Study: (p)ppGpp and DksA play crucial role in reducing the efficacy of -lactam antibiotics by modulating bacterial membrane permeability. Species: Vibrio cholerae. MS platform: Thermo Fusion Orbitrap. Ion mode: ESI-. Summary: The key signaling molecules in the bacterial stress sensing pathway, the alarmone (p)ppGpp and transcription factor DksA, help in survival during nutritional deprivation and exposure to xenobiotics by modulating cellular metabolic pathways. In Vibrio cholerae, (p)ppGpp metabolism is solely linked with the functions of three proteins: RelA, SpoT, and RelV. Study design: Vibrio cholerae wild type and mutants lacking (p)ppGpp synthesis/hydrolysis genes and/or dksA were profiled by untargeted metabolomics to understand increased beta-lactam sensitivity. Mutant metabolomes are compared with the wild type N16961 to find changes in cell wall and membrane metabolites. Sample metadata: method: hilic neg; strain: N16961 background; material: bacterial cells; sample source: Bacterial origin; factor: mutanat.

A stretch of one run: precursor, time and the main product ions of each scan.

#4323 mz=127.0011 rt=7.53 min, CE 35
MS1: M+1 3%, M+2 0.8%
59.0135  100

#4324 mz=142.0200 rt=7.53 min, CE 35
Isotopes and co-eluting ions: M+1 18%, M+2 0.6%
59.0135  100
60.0168  22

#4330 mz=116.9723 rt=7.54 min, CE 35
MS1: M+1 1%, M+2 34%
59.0135  100
73.0289  29
99.9252  22
76.0200  11

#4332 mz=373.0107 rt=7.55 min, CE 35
59.0134  100
141.0161  94
127.0008  80
222.0143  44
123.0636  44
136.8292  43
362.6624  40
132.9468  39

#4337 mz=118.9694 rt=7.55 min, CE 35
59.0135  100

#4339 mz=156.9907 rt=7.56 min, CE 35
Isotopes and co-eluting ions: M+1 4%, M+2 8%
59.0135  100

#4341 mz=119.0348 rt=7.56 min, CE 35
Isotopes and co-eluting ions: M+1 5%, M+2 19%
59.0135  100

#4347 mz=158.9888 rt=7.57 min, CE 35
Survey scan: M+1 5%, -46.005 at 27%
59.0135  100
61.0177  5
60.0167  3

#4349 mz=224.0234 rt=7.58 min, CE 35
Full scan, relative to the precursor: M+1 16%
59.0135  100
60.0169  33
142.0199  10
141.0162  9
80.9165  7
81.0089  5

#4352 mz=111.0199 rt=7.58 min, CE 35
111.0195  100
66.9838  51
69.8334  47
56.3727  46
63.3905  46
51.3084  45
65.3762  45
83.9915  44
53.2530  44
52.4369  43
55.5075  42

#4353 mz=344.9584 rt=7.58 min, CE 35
59.0135  100
141.0164  90
246.9806  29
54.0714  8

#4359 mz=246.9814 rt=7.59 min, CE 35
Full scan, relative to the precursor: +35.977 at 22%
59.0135  100
141.0163  44
218.0358  18
219.2012  16
202.2119  15

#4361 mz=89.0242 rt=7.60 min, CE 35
89.0239  100
76.2967  54
66.4456  43
67.3050  41

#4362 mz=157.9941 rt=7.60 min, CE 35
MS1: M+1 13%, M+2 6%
59.0135  100
60.0168  28

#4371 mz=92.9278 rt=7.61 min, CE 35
65.0141  100
59.0133  90
80.3682  56
72.6918  55
72.4908  55
69.8138  53
72.5197  52
72.8162  44

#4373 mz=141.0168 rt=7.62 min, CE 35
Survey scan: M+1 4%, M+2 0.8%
59.0135  100

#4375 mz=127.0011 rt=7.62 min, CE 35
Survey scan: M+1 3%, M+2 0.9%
59.0135  100

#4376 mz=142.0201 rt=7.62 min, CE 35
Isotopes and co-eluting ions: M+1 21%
59.0135  100
60.0168  20

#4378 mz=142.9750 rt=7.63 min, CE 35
59.0135  100
60.0169  9
61.0178  7
99.0060  4
60.9927  2

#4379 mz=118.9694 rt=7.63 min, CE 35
59.0135  100

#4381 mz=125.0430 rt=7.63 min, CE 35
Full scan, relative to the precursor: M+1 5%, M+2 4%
59.0135  100
110.9040  3
95.4399  3
70.8812  3
104.2632  3
108.6193  3
61.8786  3
77.8428  3

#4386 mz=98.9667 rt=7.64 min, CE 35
59.0135  100
60.9926  28
83.9940  6
88.0019  6

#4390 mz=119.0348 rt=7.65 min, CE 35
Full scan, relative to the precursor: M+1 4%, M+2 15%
59.0135  100

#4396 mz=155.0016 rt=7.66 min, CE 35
59.0135  100
76.9695  2

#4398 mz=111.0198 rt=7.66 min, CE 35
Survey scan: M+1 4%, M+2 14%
111.0195  100
65.0084  49
76.0071  46
84.0387  44
53.0760  43

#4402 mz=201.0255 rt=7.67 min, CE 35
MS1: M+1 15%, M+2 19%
59.0135  100
113.1267  14
169.0371  13
67.0376  12

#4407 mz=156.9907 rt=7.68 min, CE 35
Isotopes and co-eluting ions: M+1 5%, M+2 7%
59.0135  100

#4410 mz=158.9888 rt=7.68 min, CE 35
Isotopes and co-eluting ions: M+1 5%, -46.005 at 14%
59.0135  100
61.0177  6

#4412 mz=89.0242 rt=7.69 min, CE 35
89.0241  100
66.6204  80
79.5581  79

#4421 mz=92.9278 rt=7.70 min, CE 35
65.0139  100
59.0134  74
83.9894  54
66.9679  42

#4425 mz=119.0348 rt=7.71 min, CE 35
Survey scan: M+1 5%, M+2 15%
59.0135  100

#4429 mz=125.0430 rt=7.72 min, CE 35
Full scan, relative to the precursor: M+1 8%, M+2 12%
59.0135  100
94.7099  11
64.9498  10
107.1977  9
51.5724  9
77.1745  9
80.3686  9
107.8337  8
71.4949  8
63.0575  8

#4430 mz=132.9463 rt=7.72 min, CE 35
59.0133  100
71.0133  81
115.0030  78
99.8536  20

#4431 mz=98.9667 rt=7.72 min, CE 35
59.0135  100
60.9929  46
60.9942  11
88.8933  9
50.9798  8

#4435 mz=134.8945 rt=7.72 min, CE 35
134.8942  100
59.0134  47
107.0358  35
63.0596  24
99.9255  23
92.0254  21
74.9179  19

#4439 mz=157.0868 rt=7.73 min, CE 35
59.0135  100

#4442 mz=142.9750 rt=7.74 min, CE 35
59.0135  100
61.0176  5
60.0167  5
99.0059  4
60.9926  2
80.9164  2

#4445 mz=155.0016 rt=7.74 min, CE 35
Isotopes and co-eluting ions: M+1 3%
59.0135  100
76.9694  2

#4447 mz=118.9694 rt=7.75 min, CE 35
59.0135  100

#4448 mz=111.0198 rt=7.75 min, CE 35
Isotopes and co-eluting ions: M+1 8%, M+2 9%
111.0194  100
79.6483  97
103.2056  96
95.9548  91
88.5583  87
50.1080  84

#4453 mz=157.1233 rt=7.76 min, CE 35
59.0135  100

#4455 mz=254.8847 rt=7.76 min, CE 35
59.0135  100
156.9899  4
116.9714  3
85.9043  3
128.8482  3
152.0431  3
56.9300  3
241.2241  2

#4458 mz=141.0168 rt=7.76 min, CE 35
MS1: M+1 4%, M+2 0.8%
59.0135  100

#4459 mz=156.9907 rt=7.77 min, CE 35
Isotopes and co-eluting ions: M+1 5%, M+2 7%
59.0135  100

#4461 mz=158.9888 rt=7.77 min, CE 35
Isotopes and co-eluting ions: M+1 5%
59.0135  100
61.0176  4
60.0167  3

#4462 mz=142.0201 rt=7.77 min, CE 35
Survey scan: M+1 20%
59.0135  100
60.0168  23

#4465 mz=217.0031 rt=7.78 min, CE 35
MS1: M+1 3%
59.0135  100
173.5543  28
174.9917  19
77.4559  10
98.7035  10
62.3903  9
69.7171  8
94.9246  8
81.1227  8
52.3232  8
154.3288  8

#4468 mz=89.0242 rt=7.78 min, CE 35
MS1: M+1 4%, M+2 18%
89.0239  100
51.6007  39
62.5880  39
84.1318  37
52.5576  36
62.3094  36
85.2967  34
51.1474  34
51.2605  32
76.5564  32
74.2989  31
67.5326  31
53.4180  29

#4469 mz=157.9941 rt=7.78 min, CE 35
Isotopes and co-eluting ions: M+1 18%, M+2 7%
59.0135  100
60.0168  27

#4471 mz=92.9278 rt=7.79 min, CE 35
65.0140  100
59.0134  64
64.0061  51
57.0211  41
65.9981  40
82.9399  39

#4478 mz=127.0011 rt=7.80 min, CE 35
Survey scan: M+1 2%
59.0135  100
102.1310  3
55.0832  3
61.0416  2

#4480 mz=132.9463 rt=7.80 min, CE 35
59.0134  100
115.0031  75
71.0133  70
94.7134  22
56.7588  20
75.6072  19

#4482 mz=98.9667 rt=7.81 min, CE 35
59.0135  100
60.9927  54
83.9101  11
95.9930  11
50.0028  11

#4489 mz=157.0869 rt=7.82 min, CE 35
59.0135  100

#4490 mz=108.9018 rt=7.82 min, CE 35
86.3016  100
56.4511  96
81.0015  93
90.3994  86
65.8096  85
51.1045  83
72.3045  82

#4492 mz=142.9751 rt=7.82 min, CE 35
59.0135  100
60.0167  6
61.0176  6
99.0058  5
80.9163  4

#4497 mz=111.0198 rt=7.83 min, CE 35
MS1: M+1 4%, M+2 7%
111.0194  100
65.5172  59
94.5513  59
87.5165  50
50.4251  50
97.0194  49
65.1456  48
50.0764  43

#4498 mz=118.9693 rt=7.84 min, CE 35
59.0135  100

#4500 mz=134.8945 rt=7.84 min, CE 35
134.8942  100
59.0134  38
68.8799  28

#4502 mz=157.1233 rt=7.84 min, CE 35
59.0135  100

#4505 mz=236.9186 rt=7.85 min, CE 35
59.0133  100
83.0143  33
187.8955  32
67.0073  31
65.0985  28

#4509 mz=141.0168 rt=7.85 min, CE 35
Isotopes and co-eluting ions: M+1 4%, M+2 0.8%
59.0135  100

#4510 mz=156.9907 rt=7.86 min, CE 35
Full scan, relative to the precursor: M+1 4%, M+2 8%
59.0135  100

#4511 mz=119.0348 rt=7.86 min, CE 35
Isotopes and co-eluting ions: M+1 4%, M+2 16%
59.0135  100

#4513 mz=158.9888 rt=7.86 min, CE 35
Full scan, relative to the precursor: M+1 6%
59.0135  100
61.0177  6
60.0168  3

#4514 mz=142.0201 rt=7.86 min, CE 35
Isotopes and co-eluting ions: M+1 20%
59.0135  100
60.0168  24

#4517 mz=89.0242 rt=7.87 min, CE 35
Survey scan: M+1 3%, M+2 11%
89.0239  100
81.3812  41
62.2737  40
86.2306  38
61.9974  38

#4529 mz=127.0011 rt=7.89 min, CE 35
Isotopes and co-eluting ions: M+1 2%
59.0135  100
64.2748  4
57.8761  4
50.8870  4
87.3126  4
57.5980  4
82.9143  4
57.4597  4
70.6021  4
69.3133  3
50.8932  3

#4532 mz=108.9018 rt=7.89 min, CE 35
91.4638  100
88.7115  98
80.0501  97
97.6527  96
54.9511  95
74.3583  90

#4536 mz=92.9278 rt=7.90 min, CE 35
65.0141  100
59.0134  69
84.9309  47
75.9113  41

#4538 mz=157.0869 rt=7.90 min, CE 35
59.0135  100

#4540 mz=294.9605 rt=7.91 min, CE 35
59.0135  100
51.0774  11
141.0163  11

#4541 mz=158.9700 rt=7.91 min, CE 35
59.0135  100
61.0177  6
60.0168  3

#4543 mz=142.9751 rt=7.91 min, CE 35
59.0135  100
60.0167  6
80.9163  5
61.0176  4
99.0057  3

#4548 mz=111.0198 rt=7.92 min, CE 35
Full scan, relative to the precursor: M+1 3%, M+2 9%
111.0193  100
70.5179  57
87.3680  55
55.6125  55

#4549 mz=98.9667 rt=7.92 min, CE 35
59.0135  100
60.9928  85
64.7416  16
54.2600  14
51.9284  13
51.8692  13
51.6696  12

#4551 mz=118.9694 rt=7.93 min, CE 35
59.0135  100

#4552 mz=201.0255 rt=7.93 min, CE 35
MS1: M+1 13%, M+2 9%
59.0135  100
173.3208  16
159.6096  15
151.2033  12
64.5548  12
91.2355  12
146.5556  12

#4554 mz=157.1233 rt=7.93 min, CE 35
59.0135  100

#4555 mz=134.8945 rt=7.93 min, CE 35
134.8941  100
59.0134  76
99.9251  58
129.0209  38
65.0770  33
103.0880  32

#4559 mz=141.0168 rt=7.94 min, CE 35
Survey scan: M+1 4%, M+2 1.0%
59.0135  100

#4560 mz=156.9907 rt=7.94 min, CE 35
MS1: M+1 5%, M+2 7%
59.0135  100

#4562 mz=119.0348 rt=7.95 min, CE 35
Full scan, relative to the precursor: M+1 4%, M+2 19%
59.0135  100

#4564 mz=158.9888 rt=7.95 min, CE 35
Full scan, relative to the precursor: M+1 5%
59.0135  100
61.0178  6
60.0167  2
60.9926  2

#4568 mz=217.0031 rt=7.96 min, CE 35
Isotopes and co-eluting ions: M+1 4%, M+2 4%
59.0135  100
174.9920  31
217.0025  11
202.9524  10

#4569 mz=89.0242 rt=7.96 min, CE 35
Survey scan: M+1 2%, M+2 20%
89.0239  100
75.7235  53
57.8853  48
69.4871  43
50.6662  42
74.8730  42
68.6919  38

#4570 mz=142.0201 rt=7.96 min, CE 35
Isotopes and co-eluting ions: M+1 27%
59.0135  100
60.0168  20

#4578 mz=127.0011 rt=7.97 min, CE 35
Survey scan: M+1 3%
59.0135  100
104.1431  6
86.0959  6
91.8843  5

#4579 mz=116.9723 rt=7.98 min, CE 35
59.0133  100
73.0290  59
99.9253  47
75.0082  46
111.0882  30

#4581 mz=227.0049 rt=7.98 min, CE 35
59.0135  100
166.9833  24
74.0424  6

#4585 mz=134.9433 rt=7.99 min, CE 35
59.0134  100
99.9253  79
114.0963  58
96.8539  51
117.8723  48
